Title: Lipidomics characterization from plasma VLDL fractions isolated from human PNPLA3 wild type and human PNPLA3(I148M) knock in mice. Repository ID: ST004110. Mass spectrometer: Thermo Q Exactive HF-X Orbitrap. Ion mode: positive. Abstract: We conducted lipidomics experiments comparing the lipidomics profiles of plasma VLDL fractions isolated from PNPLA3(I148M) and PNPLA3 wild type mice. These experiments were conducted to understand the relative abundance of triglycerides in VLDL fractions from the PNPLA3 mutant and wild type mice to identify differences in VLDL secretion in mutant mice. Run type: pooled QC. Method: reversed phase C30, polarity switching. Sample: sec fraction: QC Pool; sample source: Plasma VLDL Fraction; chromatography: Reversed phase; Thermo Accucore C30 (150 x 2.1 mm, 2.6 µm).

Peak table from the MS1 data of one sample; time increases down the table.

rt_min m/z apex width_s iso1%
16.38 1014.2880 3.8e5 13 -
16.38 981.5283 3.5e5 5 -
16.38 605.5421 3.4e5 12 -
16.38 577.5685 2.8e5 19 -
16.39 245.3145 5.8e5 13 -
16.39 245.5640 4.9e5 14 -
16.39 564.5355 3.4e5 10 -
16.40 214.2436 1.1e6 5 -
16.40 505.5092 7.3e5 46 -
16.40 250.1771 4.2e5 6 -
16.40 980.7228 4.2e5 8 78
16.40 245.8209 3.5e5 14 -
16.40 413.2650 4.5e5 17 -
16.40 982.8534 3.0e5 10 -
16.40 497.4230 2.4e5 4 -
16.41 972.3808 9.1e5 4 -
16.41 766.6544 9.0e5 19 -
16.41 979.7070 3.7e5 16 -
16.41 964.2500 3.1e5 13 -
16.41 975.3425 3.1e5 5 -
16.41 685.2026 3.0e5 12 -
16.42 302.5634 6.3e5 9 -
16.42 245.3221 4.2e5 14 -
16.43 1035.2889 4.6e5 15 -
16.43 610.1830 3.7e5 14 -
16.43 244.9451 3.0e5 15 -
16.44 981.1251 8.1e5 8 90
16.44 322.2943 4.9e5 9 -
16.44 483.4076 3.7e5 8 -
16.44 980.5276 3.3e5 7 -
16.44 425.2131 2.6e5 3 -
16.44 245.0642 6.9e5 13 -
16.44 731.6859 4.6e5 137 -
16.44 211.0921 3.9e5 4 -
16.44 245.5714 3.9e5 14 -
16.44 981.8588 3.6e5 8 -
16.44 1275.3943 3.4e5 4 -
16.44 980.4995 3.3e5 3 102
16.44 245.1928 2.5e5 13 -
16.45 1034.2886 6.9e5 14 -
16.45 245.0720 5.6e5 13 -
16.45 792.6703 4.3e5 20 -
16.45 687.6595 4.3e5 21 -
16.45 1001.2053 3.9e5 6 -
16.45 245.8143 3.7e5 15 -
16.45 255.0660 3.4e5 3 -
16.46 302.5565 8.7e5 7 -
16.46 981.4303 8.6e5 13 82
16.46 1281.3304 6.9e5 14 -
16.46 963.2494 4.7e5 10 -
16.46 980.7043 4.3e5 13 69
16.46 637.6229 3.7e5 54 -
16.46 549.5381 2.7e5 33 -
16.47 1013.2877 9.4e5 14 -
16.47 1051.3017 8.8e5 15 56
16.47 1026.3001 5.4e5 12 -
16.47 527.4340 4.2e5 16 -
16.47 577.5116 4.0e5 17 -
16.47 214.2401 8.6e5 10 -
16.47 577.5666 4.1e5 5 -
16.47 1001.9035 3.9e5 5 -
16.47 233.0780 3.3e5 38 -
16.48 564.5354 3.5e5 14 -
16.48 716.5506 3.4e5 6 -
16.48 541.4501 3.3e5 6 -
16.48 716.6303 3.1e5 10 -
16.48 506.5118 2.8e5 7 -
16.49 535.5013 4.9e5 18 -
16.49 670.6315 4.2e5 6 -
16.49 816.7176 3.7e5 6 -
16.49 364.3416 3.5e5 26 -
16.49 300.2010 2.4e5 5 -
16.50 940.8507 1.1e6 12 -
16.50 744.6966 3.8e5 20 -
16.50 571.4602 3.4e5 31 -
16.50 517.2555 3.2e5 30 -
16.50 565.5650 2.8e5 6 -
16.50 241.0503 2.8e5 12 -
16.50 344.2269 2.6e5 10 -
16.50 315.1221 2.2e5 26 -
16.51 1282.3291 4.3e5 4 -
16.51 956.8746 4.1e5 9 -
16.51 685.2018 3.4e5 3 -
16.51 721.5843 2.7e5 4 -
16.52 941.8543 3.3e5 11 -
16.52 338.3410 2.6e5 28 -
16.53 957.8776 2.4e5 5 -
16.53 1014.9157 2.2e5 17 -
16.54 360.1797 3.7e5 37 -
16.54 649.6598 2.3e5 20 -
16.54 667.6617 3.0e5 8 -
16.54 415.2109 2.3e5 23 -
16.55 250.1773 3.5e5 26 -
16.55 443.1821 2.3e5 23 -
16.55 732.5460 2.2e5 7 -
16.55 639.5819 1.9e5 9 -
16.56 723.5098 2.4e5 24 50
16.56 790.5877 2.2e5 4 -
16.56 811.7022 2.1e5 24 80
16.56 920.8827 1.9e5 7 -
16.56 966.8666 1.9e5 14 -
16.56 593.5964 1.9e5 4 -
16.57 777.7181 5.6e5 36 -
16.57 782.6952 4.7e5 32 -
16.57 1079.9416 3.4e5 9 -
16.57 717.6673 2.9e5 21 -
16.57 1065.9263 2.7e5 10 -
16.57 743.6769 2.4e5 27 -
16.58 551.2397 2.3e5 24 -
16.59 965.8630 2.8e5 16 -
16.62 445.1193 1.9e5 24 -
16.70 803.6921 2.2e5 18 -
16.77 802.6871 6.4e5 23 -
16.77 1218.3651 3.1e5 10 113
16.77 1044.2791 2.0e5 11 41
16.78 1221.3643 2.9e5 9 56
16.79 539.4461 3.5e5 27 -
16.80 648.6281 5.2e5 13 53
16.80 403.2319 3.8e5 76 -
16.80 630.6176 2.3e5 14 -
16.81 1220.3645 3.8e5 10 -
16.82 1063.9479 4.1e5 11 -
16.82 1050.9349 2.4e5 12 -
16.82 651.5723 2.1e5 21 -
16.83 670.6069 2.2e5 12 -
16.83 799.6936 2.0e5 23 -
16.84 922.3105 2.8e5 12 -
16.85 998.9227 2.9e5 9 -
16.85 1064.9509 2.8e5 11 -
16.86 1012.9329 4.0e5 12 -
16.86 920.3103 3.8e5 11 92
16.86 554.1749 3.2e5 30 -
16.86 1049.9330 3.2e5 14 -
16.86 512.3003 2.9e5 27 -
16.86 986.9122 2.8e5 9 -
16.87 1354.3475 5.5e5 14 92
16.87 989.8597 4.9e5 14 66
16.87 532.4104 2.5e5 25 -
16.87 215.1250 2.0e5 24 -
16.88 239.1274 2.7e5 23 -
16.88 644.5946 2.1e5 8 -
16.88 948.9127 8.5e5 14 44
16.88 214.2368 2.4e5 7 -
16.88 769.6881 2.2e5 24 -
16.88 303.1797 2.1e5 27 -
16.88 621.5239 1.9e5 22 -
16.89 533.5404 6.8e5 78 -
16.89 553.3888 3.5e5 34 -
16.89 623.5392 3.2e5 13 -
16.89 1013.9390 3.0e5 13 -
16.89 282.2785 2.7e5 8 -
16.89 1349.4136 2.0e5 6 -
16.89 633.6292 1.9e5 7 -
16.89 230.2475 1.9e5 12 -
16.90 714.6558 2.3e5 6 -
16.90 679.5739 2.0e5 17 -
16.90 697.6561 1.9e5 4 -
16.92 725.6866 2.4e5 26 -
16.92 223.0633 2.1e5 26 -
16.92 205.0742 2.6e5 3 -
16.92 965.9137 2.1e5 6 -
16.93 1353.3511 6.2e5 12 -
16.93 666.6015 4.0e5 13 -
16.93 688.5193 3.5e5 4 -
16.94 226.9510 3.5e5 19 -
16.94 480.1565 2.9e5 26 -
16.94 283.1745 2.3e5 8 -
16.95 493.4735 4.6e5 39 -
16.95 384.3251 3.0e5 30 -
16.95 341.1078 2.8e5 5 -
16.95 633.5732 2.4e5 5 -
16.96 1126.3200 5.5e5 15 -
16.96 302.5641 5.2e5 5 -
16.96 1352.3482 5.0e5 12 -
16.97 1057.3999 7.1e5 6 -
16.97 302.5554 4.7e5 7 -
16.97 549.4802 3.9e5 7 -
16.97 605.5422 2.9e5 21 -
16.98 1109.3048 4.2e5 16 -
16.98 800.7240 4.0e5 9 -
16.98 535.5015 3.4e5 6 -
16.99 1087.3023 1.1e6 15 -
16.99 263.8186 5.3e5 12 -
16.99 1057.1242 4.3e5 5 -
16.99 264.0766 4.2e5 13 -
16.99 622.6114 4.1e5 11 -
16.99 746.5611 3.6e5 11 -
16.99 568.5656 2.8e5 16 -
17.00 1057.1876 1.0e6 14 -
17.00 1073.3074 8.2e5 11 -
17.00 1076.2216 3.7e5 9 -
17.00 778.7212 3.3e5 30 -
17.00 1045.3805 1.1e6 8 -
17.00 1044.3881 9.9e5 6 -
17.00 1064.3386 9.4e5 7 107
17.00 767.6763 8.8e5 63 -
17.00 1055.4666 6.8e5 14 -
17.00 714.6861 5.2e5 12 -
17.00 1053.6778 4.7e5 8 -
17.00 605.5985 3.1e5 9 -
